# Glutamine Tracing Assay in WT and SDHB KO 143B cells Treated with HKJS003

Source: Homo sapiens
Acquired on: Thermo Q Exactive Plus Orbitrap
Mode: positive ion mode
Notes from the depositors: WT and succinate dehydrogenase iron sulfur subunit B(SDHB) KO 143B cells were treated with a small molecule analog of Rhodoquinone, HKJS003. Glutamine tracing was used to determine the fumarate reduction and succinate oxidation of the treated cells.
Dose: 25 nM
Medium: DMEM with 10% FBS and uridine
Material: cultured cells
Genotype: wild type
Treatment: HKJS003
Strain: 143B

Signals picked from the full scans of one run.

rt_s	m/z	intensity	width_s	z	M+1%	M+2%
626	240.925	3.5e4	16	-	-	-
628	203.007	2.9e5	70	-	-	-
628	330.073	1.2e5	48	-	-	-
628	220.926	1.1e5	29	-	-	-
628	300.892	9.8e4	26	-	-	-
628	188.176	8.9e4	49	-	-	-
628	335.090	7.5e4	45	-	-	-
628	158.922	6.7e4	20	-	-	-
628	281.939	3.7e4	32	-	-	-
628	105.063	2.9e4	10	-	-	-
628	210.113	2.8e4	15	-	-	-
628	198.944	2.6e4	16	-	-	-
629	130.164	6.2e4	29	-	-	-
629	118.091	4.7e4	15	-	-	-
629	380.858	3.6e4	20	-	-	-
629	171.157	3.6e4	16	-	-	-
629	651.146	3.3e4	9	-	-	-
631	164.930	1.6e5	31	-	-	-
631	218.984	7.2e4	75	-	-	-
631	243.074	5.9e4	20	-	-	-
631	336.087	4.8e4	35	-	-	-
631	223.955	4.4e4	20	-	-	-
631	322.874	3.7e4	15	-	-	-
631	144.175	2.6e4	10	-	-	-
631	221.017	2.6e4	12	-	-	-
632	198.017	4.8e4	39	-	-	-
632	205.004	4.4e4	61	-	-	-
632	131.165	3.0e4	28	-	-	-
632	303.921	2.9e4	16	-	-	-
633	244.033	3.8e4	22	-	-	-
633	242.999	3.7e4	20	-	-	-
633	109.065	3.2e4	6	-	-	-
633	280.984	3.2e4	7	-	-	-
633	340.081	3.0e4	7	-	-	-
633	179.092	2.8e4	13	-	-	-
635	484.277	1.3e5	15	1	26	-
635	97.040	3.6e4	64	-	-	-
635	150.078	3.0e4	6	-	-	-
635	183.169	3.0e4	19	-	-	-
635	645.132	2.8e4	12	-	-	-
635	138.066	2.7e4	9	-	-	-
635	74.118	2.3e4	7	-	-	-
636	89.108	5.2e4	20	-	-	-
638	238.038	8.5e4	10	-	-	-
638	105.070	3.1e4	28	-	-	-
638	142.098	3.0e4	12	-	-	-
638	125.096	2.9e4	10	-	-	-
638	101.060	2.9e4	12	-	-	-
638	122.081	2.7e4	9	-	-	-
638	148.061	2.4e4	10	-	-	-
639	204.008	3.6e4	38	-	-	-
639	150.027	3.2e4	15	-	-	-
639	137.082	3.0e4	23	-	-	-
639	198.113	2.5e4	9	-	-	-
641	214.099	4.6e4	67	-	-	-
641	150.128	4.5e4	10	-	-	-
641	172.146	3.7e4	20	-	-	-
641	117.111	3.4e4	13	-	-	-
641	192.062	2.9e4	29	-	-	-
642	146.165	3.6e5	31	1	11	-
642	114.055	4.3e4	92	-	-	-
642	120.091	4.1e4	128	-	-	-
642	110.097	3.9e4	10	-	-	-
642	170.154	3.2e4	16	-	-	-
642	144.928	3.2e4	22	-	-	-
642	180.067	3.1e4	13	-	-	-
642	333.300	3.0e4	17	-	-	-
642	536.375	2.9e4	10	-	-	-
642	169.123	2.9e4	12	-	-	-
642	197.117	2.9e4	10	-	-	-
642	313.322	2.7e4	12	-	-	-
644	130.164	6.1e4	29	-	-	-
644	106.053	5.5e4	264	-	-	-
644	106.087	4.0e4	125	-	-	-
644	211.169	3.2e4	7	-	-	-
644	109.065	2.9e4	15	-	-	-
645	277.103	1.6e5	10	-	-	-
645	674.097	1.3e5	15	-	-	-
645	205.155	1.1e5	13	-	-	-
645	288.134	5.1e4	9	-	-	-
645	646.173	4.9e4	9	-	-	-
645	250.051	4.5e4	17	-	-	-
645	679.109	4.2e4	10	-	-	-
645	248.237	4.2e4	89	-	-	-
645	138.066	4.2e4	29	-	-	-
645	166.117	3.6e4	10	-	-	-
645	152.100	3.3e4	16	-	-	-
645	570.458	2.8e4	12	-	-	-
645	160.097	2.4e4	12	-	-	-
647	623.194	1.9e5	12	-	-	-
647	676.092	1.5e5	15	1	56	-
647	616.170	1.2e5	12	-	-	-
647	74.095	1.2e5	35	-	-	-
647	635.142	1.1e5	12	1	46	-
647	622.185	1.0e5	12	-	-	-
647	669.079	1.0e5	15	-	-	-
647	259.093	6.8e4	13	-	-	-
647	75.103	4.6e4	41	-	-	-
647	108.058	4.1e4	19	-	-	-
647	182.118	3.4e4	36	-	-	-
648	624.191	2.4e5	12	1	51	17
648	675.094	2.1e5	12	-	-	-
648	617.169	1.3e5	12	-	-	-
648	641.157	1.1e5	12	-	-	-
648	670.078	9.7e4	15	-	-	-
648	671.076	7.9e4	15	-	-	-
648	672.077	5.8e4	12	-	-	-
648	681.108	5.4e4	13	1	64	-
648	560.471	3.7e4	57	-	-	-
648	91.071	3.4e4	48	-	-	-
650	263.088	2.0e5	13	-	-	-
650	74.095	1.3e5	23	-	-	-
650	640.159	9.6e4	13	-	-	-
650	680.111	6.0e4	12	-	-	-
650	118.082	5.4e4	115	-	-	-
650	222.112	5.0e4	147	-	-	-
650	103.006	3.5e4	17	-	-	-
650	436.342	3.3e4	29	-	-	-
650	100.040	3.1e4	13	-	-	-
650	179.049	3.0e4	10	-	-	-
651	206.152	2.5e5	17	2	31	-
651	245.077	1.0e5	12	-	-	-
651	98.985	5.2e4	31	-	-	-
651	285.069	3.4e4	10	-	-	-
651	193.122	3.1e4	25	-	-	-
652	271.054	1.2e5	13	-	-	-
652	132.077	1.2e5	6	-	-	-
652	254.082	5.3e4	10	-	-	-
652	183.138	3.7e4	29	-	-	-
652	200.128	3.7e4	58	-	-	-
652	268.104	3.3e4	9	-	-	-
652	111.081	2.9e4	16	-	-	-
652	410.021	2.7e4	9	-	-	-
654	258.110	2.1e5	7	-	-	-
654	259.021	1.2e5	17	-	-	-
654	142.939	9.6e4	20	-	-	-
654	164.921	7.7e4	19	-	-	-
654	130.164	5.8e4	7	-	-	-
654	166.015	5.7e4	19	-	-	-
654	183.965	5.5e4	16	-	-	-
654	237.185	5.4e4	57	-	-	-
654	259.191	4.2e4	7	-	-	-
654	204.087	4.1e4	23	-	-	-
654	277.032	3.8e4	19	-	-	-
654	198.113	3.2e4	12	-	-	-
655	502.003	4.0e5	15	1	11	-
655	506.961	1.4e5	15	-	-	-
655	91.055	7.7e4	20	-	-	-
655	708.512	5.3e4	15	-	-	-
655	253.085	5.3e4	12	-	-	-
655	250.069	5.2e4	10	-	-	-
655	244.024	4.4e4	7	-	-	-
655	118.091	4.2e4	12	-	-	-
655	169.097	3.1e4	12	-	-	-
655	200.201	2.8e4	31	-	-	-
657	547.972	2.1e5	15	1	30	19
657	530.034	1.7e5	16	-	-	-
657	506.944	8.3e4	17	-	-	-
657	523.972	7.9e4	16	-	-	-
657	299.014	6.9e4	20	-	-	-
657	257.153	4.3e4	23	-	-	-
657	135.067	4.0e4	45	-	-	-
657	526.432	3.9e4	71	-	-	-
657	570.457	3.8e4	16	-	-	-
657	137.059	3.5e4	12	-	-	-
657	178.086	2.9e4	19	-	-	-
658	528.941	4.9e4	26	-	-	-
658	163.123	3.9e4	23	-	-	-
658	164.144	3.7e4	17	-	-	-
658	132.056	3.5e4	22	-	-	-
658	160.097	3.0e4	17	-	-	-
658	84.056	2.9e4	10	-	-	-
660	130.164	6.0e4	46	-	-	-
660	131.165	4.4e4	36	-	-	-
660	88.079	3.4e4	13	-	-	-
660	108.058	3.2e4	9	-	-	-
660	185.184	2.9e4	16	-	-	-
660	177.128	2.8e4	26	-	-	-
660	322.090	2.8e4	10	-	-	-
661	118.083	3.5e4	15	-	-	-
661	333.003	3.2e4	7	-	-	-
663	297.057	7.8e4	16	-	-	-
663	301.070	7.1e4	16	-	-	-
663	289.981	6.7e4	17	-	-	-
663	256.030	6.2e4	15	-	-	-
663	260.044	5.2e4	13	-	-	-
663	290.978	5.1e4	12	-	-	-
663	133.105	4.8e4	131	-	-	-
663	188.116	4.6e4	9	-	-	-
663	293.994	4.0e4	16	-	-	-
663	161.096	3.0e4	16	-	-	-
664	331.007	8.0e4	16	-	-	-
664	236.998	7.3e4	16	-	-	-
664	335.021	7.2e4	15	-	-	-
664	241.012	5.9e4	15	-	-	-
664	118.091	4.1e4	9	-	-	-
664	239.201	3.3e4	20	-	-	-
664	117.067	2.6e4	20	-	-	-
666	200.201	3.7e4	17	-	-	-
666	214.180	3.4e4	20	-	-	-
666	111.081	3.2e4	9	-	-	-
666	239.164	2.8e4	10	-	-	-
667	167.082	4.2e4	26	-	-	-
667	298.187	3.5e4	19	-	-	-
668	130.164	6.9e4	48	-	-	-
668	386.061	5.5e4	19	-	-	-
668	440.963	4.9e4	17	-	-	-
668	123.092	2.9e4	7	-	-	-
668	110.097	2.8e4	7	-	-	-
670	362.985	2.2e5	25	-	-	-
670	384.967	1.6e5	28	-	-	-
670	322.993	1.2e5	23	-	-	-
670	341.003	6.4e4	22	-	-	-
670	377.229	3.8e4	19	-	-	-
670	171.157	3.2e4	15	-	-	-
670	186.124	3.0e4	10	-	-	-
671	159.100	3.8e4	22	-	-	-
671	150.078	3.5e4	23	-	-	-
671	97.085	3.3e4	12	-	-	-
671	137.082	3.1e4	22	-	-	-
671	185.984	2.9e4	25	-	-	-
673	141.114	8.8e4	132	-	-	-
673	149.096	5.2e4	152	-	-	-
673	406.949	5.1e4	36	-	-	-
673	400.970	4.9e4	23	-	-	-
673	118.082	4.9e4	29	-	-	-
673	205.086	4.0e4	47	-	-	-
673	272.222	3.4e4	31	-	-	-
673	132.056	3.3e4	13	-	-	-
673	279.101	2.6e4	13	-	-	-
673	74.076	2.3e4	10	-	-	-
674	484.990	1.8e5	17	-	-	-
674	483.992	8.0e4	17	-	-	-
674	225.149	3.6e4	29	-	-	-
674	336.087	3.1e4	20	-	-	-
674	313.321	2.7e4	10	-	-	-
676	144.066	3.9e4	25	-	-	-
676	300.984	3.4e4	49	-	-	-
676	211.169	3.3e4	46	-	-	-
676	196.126	3.2e4	23	-	-	-
676	198.185	2.5e4	13	-	-	-
677	70.049	4.1e4	119	-	-	-
677	400.941	3.2e4	13	-	-	-
677	137.059	3.1e4	12	-	-	-
677	570.458	3.0e4	17	-	-	-
677	148.087	2.7e4	12	-	-	-
679	182.118	3.5e4	46	-	-	-
679	109.065	3.5e4	26	-	-	-
679	182.154	2.6e4	13	-	-	-
680	158.081	4.0e4	48	-	-	-
680	116.053	3.6e4	15	-	-	-
680	137.096	3.3e4	33	-	-	-
680	111.081	2.6e4	13	-	-	-
681	177.087	7.0e4	16	-	-	-
681	143.118	4.6e4	125	-	-	-
681	118.083	4.6e4	17	-	-	-
681	108.058	4.0e4	15	-	-	-
681	117.068	2.8e4	12	-	-	-
683	378.049	1.9e5	46	-	-	-
683	313.176	3.7e4	19	-	-	-
683	304.176	2.8e4	7	-	-	-
683	196.170	2.5e4	15	-	-	-
684	115.087	3.7e5	22	1	9	-
684	91.055	7.5e4	30	-	-	-
684	125.096	4.2e4	58	-	-	-
686	144.982	4.2e5	67	-	-	-
686	345.080	7.8e4	58	-	-	-
686	177.061	4.0e4	9	-	-	-
686	108.058	3.8e4	13	-	-	-
686	126.055	3.4e4	42	-	-	-
687	340.063	1.4e5	62	-	-	-
687	134.094	3.5e4	13	-	-	-
687	141.066	3.2e4	13	-	-	-
689	376.042	4.5e4	32	-	-	-
689	208.133	3.9e4	123	-	-	-
689	123.092	3.2e4	28	-	-	-
689	103.006	2.8e4	19	-	-	-
690	340.285	9.7e4	12	-	-	-
690	346.077	6.6e4	61	-	-	-
690	400.031	6.2e4	35	-	-	-
690	210.113	3.8e4	26	-	-	-
690	222.149	2.9e4	19	-	-	-
690	133.080	2.6e4	17	-	-	-
692	394.017	1.4e5	36	-	-	-
692	410.021	6.5e4	49	-	-	-
692	379.047	5.4e4	41	-	-	-
692	761.220	3.6e4	22	-	-	-
693	377.052	2.9e5	48	-	-	-
693	152.100	4.0e4	64	-	-	-
693	84.056	3.6e4	30	-	-	-
693	166.098	3.6e4	61	-	-	-
693	166.117	3.5e4	35	-	-	-
693	161.096	2.9e4	33	-	-	-
693	400.244	2.7e4	20	-	-	-
693	191.129	2.6e4	12	-	-	-
695	708.512	9.4e4	16	-	-	-
695	424.102	7.9e4	9	-	-	-
695	375.046	5.0e4	60	-	-	-
695	150.128	4.2e4	119	-	-	-
695	167.082	3.7e4	45	-	-	-
695	436.342	3.4e4	30	-	-	-
695	232.170	3.4e4	25	-	-	-
695	435.980	3.4e4	20	-	-	-
695	560.471	3.3e4	32	-	-	-
695	221.017	3.0e4	26	-	-	-
695	97.085	2.9e4	16	-	-	-
695	300.254	2.8e4	15	-	-	-
695	139.112	2.7e4	7	-	-	-
696	399.034	7.5e4	36	-	-	-
696	362.045	3.8e4	33	-	-	-
696	239.164	3.3e4	13	-	-	-
696	223.118	2.8e4	10	-	-	-
697	374.030	7.3e4	51	-	-	-
697	132.056	3.5e4	52	-	-	-
697	178.086	3.3e4	19	-	-	-
697	300.892	3.2e4	29	-	-	-
697	214.099	3.1e4	29	-	-	-
699	170.154	3.7e4	17	-	-	-
699	405.006	3.2e4	9	-	-	-
699	156.133	2.9e4	7	-	-	-
699	116.053	2.5e4	25	-	-	-
700	185.129	1.9e5	23	2	20	-
700	189.135	6.5e4	17	-	-	-
700	137.096	3.3e4	12	-	-	-
700	229.236	2.6e4	13	-	-	-
703	404.008	1.5e5	38	-	-	-
703	373.032	8.4e4	49	-	-	-
703	409.024	8.2e4	48	-	-	-
703	205.004	4.0e4	70	-	-	-
703	97.040	3.6e4	16	-	-	-
703	172.112	3.5e4	26	-	-	-
703	110.097	3.5e4	51	-	-	-
703	415.999	2.9e4	17	-	-	-
705	201.973	1.0e5	71	-	-	-
705	183.110	5.1e4	15	-	-	-
705	425.990	4.5e4	28	-	-	-
705	118.091	4.1e4	19	-	-	-
705	129.055	3.5e4	12	-	-	-
705	358.234	2.8e4	19	-	-	-
705	526.432	2.8e4	17	-	-	-
705	311.101	2.6e4	10	-	-	-
706	138.066	3.3e4	45	-	-	-
706	342.300	3.1e4	22	-	-	-
706	279.102	3.0e4	46	-	-	-
706	150.027	2.8e4	28	-	-	-
706	304.176	2.3e4	6	-	-	-
708	96.081	4.2e5	123	-	-	-
708	142.098	3.4e4	91	-	-	-
708	141.066	2.6e4	12	-	-	-
709	357.250	8.8e4	23	-	-	-
709	194.154	4.5e4	84	-	-	-
709	88.079	3.7e4	9	-	-	-
709	400.244	3.0e4	17	-	-	-
709	169.097	2.9e4	16	-	-	-
711	598.068	1.1e5	13	-	-	-
711	405.010	1.1e5	15	-	-	-
711	234.222	3.7e4	88	-	-	-
711	625.006	3.3e4	9	-	-	-
711	142.159	3.3e4	9	-	-	-
711	166.117	3.2e4	17	-	-	-
711	158.922	3.1e4	35	-	-	-
711	168.978	3.1e4	15	-	-	-
711	183.169	2.9e4	10	-	-	-
711	283.227	2.6e4	15	-	-	-
711	336.087	2.4e4	9	-	-	-
712	192.102	4.3e4	200	-	-	-
712	74.090	3.5e4	19	-	-	-
712	253.216	2.4e4	9	-	-	-
713	603.025	7.8e4	12	-	-	-
713	626.100	6.9e4	12	-	-	-
713	178.036	4.4e4	142	-	-	-
713	159.100	4.0e4	52	-	-	-
713	422.036	3.7e4	9	-	-	-
713	181.015	2.9e4	12	-	-	-
713	196.126	2.5e4	15	-	-	-
715	127.076	3.4e4	25	-	-	-
715	216.123	2.7e4	10	-	-	-
716	523.998	5.4e4	20	-	-	-
716	524.996	3.6e4	7	-	-	-
716	157.086	2.8e4	29	-	-	-
718	259.191	4.1e4	51	-	-	-
718	213.639	3.5e4	15	-	-	-
718	244.033	3.4e4	15	-	-	-
718	258.939	2.2e4	19	-	-	-
719	280.984	3.9e4	52	-	-	-
719	196.133	3.5e4	73	-	-	-
719	304.176	2.9e4	6	-	-	-
721	243.158	8.5e4	22	-	-	-
721	239.201	3.1e4	10	-	-	-
721	170.154	2.9e4	42	-	-	-
721	197.017	2.7e4	12	-	-	-
722	119.086	7.4e4	210	-	-	-
722	180.904	6.5e4	64	-	-	-
722	242.907	3.7e4	52	-	-	-
722	311.295	3.2e4	38	-	-	-
722	157.994	3.2e4	16	-	-	-
722	118.083	3.1e4	7	-	-	-
722	300.892	3.0e4	20	-	-	-
722	178.086	2.9e4	13	-	-	-
722	300.202	2.7e4	15	-	-	-
